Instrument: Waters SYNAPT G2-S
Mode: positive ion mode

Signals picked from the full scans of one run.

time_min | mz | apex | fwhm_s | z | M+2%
2.91 | 497.198 | 6.9e2 | 69 | - | -
2.97 | 323.149 | 3.1e3 | 20 | - | -
2.97 | 275.128 | 2.2e3 | 29 | - | -
2.97 | 297.167 | 2.1e3 | 24 | - | -
2.97 | 306.136 | 1.3e3 | 32 | - | -
2.97 | 169.060 | 1.2e3 | 34 | - | -
2.97 | 136.049 | 1.1e3 | 24 | - | -
2.97 | 171.117 | 9.1e2 | 29 | - | -
3.03 | 405.115 | 3.3e3 | 20 | - | -
3.03 | 290.140 | 3.3e3 | 34 | - | -
3.03 | 431.132 | 3.0e3 | 17 | - | -
3.03 | 265.142 | 2.3e3 | 16 | - | -
3.03 | 411.164 | 2.3e3 | 20 | - | -
3.03 | 355.137 | 2.0e3 | 20 | - | -
3.03 | 326.137 | 1.9e3 | 37 | - | -
3.03 | 339.178 | 1.5e3 | 29 | - | -
3.03 | 239.059 | 1.2e3 | 24 | - | -
3.03 | 143.086 | 1.1e3 | 41 | - | -
3.03 | 414.269 | 8.6e2 | 93 | - | -
3.11 | 187.112 | 2.3e3 | 29 | - | -
3.11 | 465.171 | 1.9e3 | 71 | - | -
3.11 | 173.096 | 1.7e3 | 25 | - | -
3.11 | 176.072 | 1.6e3 | 20 | - | -
3.11 | 374.253 | 1.4e3 | 17 | - | -
3.11 | 229.084 | 1.0e3 | 29 | - | -
3.17 | 337.163 | 2.8e3 | 25 | - | -
3.17 | 153.055 | 2.7e3 | 17 | - | -
3.17 | 243.120 | 1.3e3 | 25 | - | -
3.17 | 431.187 | 1.0e3 | 41 | - | -
3.17 | 391.136 | 8.8e2 | 20 | - | -
3.25 | 253.105 | 3.0e3 | 20 | - | -
3.25 | 401.114 | 2.3e3 | 20 | - | -
3.25 | 253.087 | 8.9e2 | 50 | - | -
3.31 | 293.172 | 2.9e3 | 29 | - | -
3.31 | 233.154 | 2.5e3 | 29 | - | -
3.31 | 273.167 | 2.0e3 | 20 | - | -
3.31 | 259.096 | 1.6e3 | 37 | - | -
3.31 | 353.121 | 1.3e3 | 29 | - | -
3.31 | 243.084 | 1.1e3 | 33 | - | -
3.31 | 280.115 | 1.1e3 | 37 | - | -
3.31 | 352.211 | 7.8e2 | 41 | - | -
3.39 | 225.043 | 3.3e3 | 37 | - | -
3.39 | 269.136 | 3.3e3 | 20 | - | -
3.39 | 470.177 | 8.8e2 | 37 | - | -
3.39 | 371.168 | 7.8e2 | 32 | - | -
3.39 | 207.111 | 6.2e2 | 29 | - | -
3.44 | 429.172 | 3.3e3 | 40 | - | -
3.44 | 304.156 | 3.2e3 | 33 | - | -
3.44 | 347.157 | 3.0e3 | 17 | - | -
3.44 | 229.141 | 1.8e3 | 25 | - | -
3.44 | 427.230 | 1.5e3 | 29 | - | -
3.44 | 279.121 | 1.1e3 | 37 | - | -
3.50 | 349.088 | 2.8e3 | 17 | - | -
3.50 | 365.119 | 2.6e3 | 15 | - | -
3.50 | 327.167 | 1.9e3 | 29 | - | -
3.50 | 429.209 | 5.7e2 | 45 | - | -
3.58 | 203.107 | 3.2e3 | 20 | - | -
3.58 | 221.117 | 3.0e3 | 17 | - | -
3.58 | 401.140 | 2.2e3 | 25 | - | -
3.58 | 352.101 | 6.8e2 | 25 | - | -
3.64 | 405.113 | 3.2e3 | 17 | - | -
3.64 | 146.060 | 2.9e3 | 41 | - | -
3.64 | 168.102 | 2.3e3 | 17 | - | -
3.64 | 173.078 | 2.0e3 | 17 | - | -
3.64 | 211.131 | 1.8e3 | 20 | - | -
3.64 | 506.200 | 1.6e3 | 25 | - | -
3.64 | 185.117 | 1.5e3 | 29 | - | -
3.64 | 123.117 | 1.1e3 | 86 | - | -
3.64 | 214.986 | 6.6e2 | 32 | - | -
3.64 | 152.986 | 6.5e2 | 24 | - | -
3.64 | 319.152 | 5.3e2 | 45 | - | -
3.72 | 377.085 | 2.8e3 | 12 | - | -
3.72 | 421.109 | 2.3e3 | 32 | - | -
3.72 | 443.153 | 2.2e3 | 40 | - | -
3.72 | 413.214 | 2.0e3 | 17 | - | -
3.72 | 335.145 | 1.3e3 | 37 | - | -
3.78 | 173.133 | 3.0e3 | 20 | - | -
3.78 | 241.068 | 3.0e3 | 17 | - | -
3.78 | 209.154 | 2.1e3 | 29 | - | -
3.78 | 470.202 | 2.0e3 | 13 | - | -
3.78 | 295.117 | 2.0e3 | 40 | - | -
3.78 | 109.065 | 8.5e2 | 40 | - | -
3.78 | 501.175 | 8.0e2 | 24 | - | -
3.78 | 151.922 | 5.4e2 | 49 | - | -
3.86 | 277.106 | 1.1e3 | 15 | - | -
3.86 | 100.957 | 6.2e2 | 54 | - | -
3.92 | 353.155 | 7.5e2 | 44 | - | -
3.92 | 201.956 | 7.3e2 | 81 | - | -
3.98 | 289.105 | 2.6e3 | 29 | - | -
3.98 | 548.270 | 2.1e3 | 15 | - | -
3.98 | 349.095 | 2.1e3 | 25 | - | -
3.98 | 133.065 | 1.9e3 | 20 | - | -
3.98 | 279.157 | 1.0e3 | 99 | - | -
4.06 | 233.116 | 2.9e3 | 29 | - | -
4.06 | 237.111 | 2.2e3 | 45 | - | -
4.06 | 140.068 | 2.1e3 | 78 | - | -
4.06 | 398.147 | 1.9e3 | 25 | - | -
4.06 | 235.093 | 1.3e3 | 32 | - | -
4.06 | 523.251 | 1.3e3 | 33 | - | -
4.12 | 403.090 | 3.2e3 | 45 | - | -
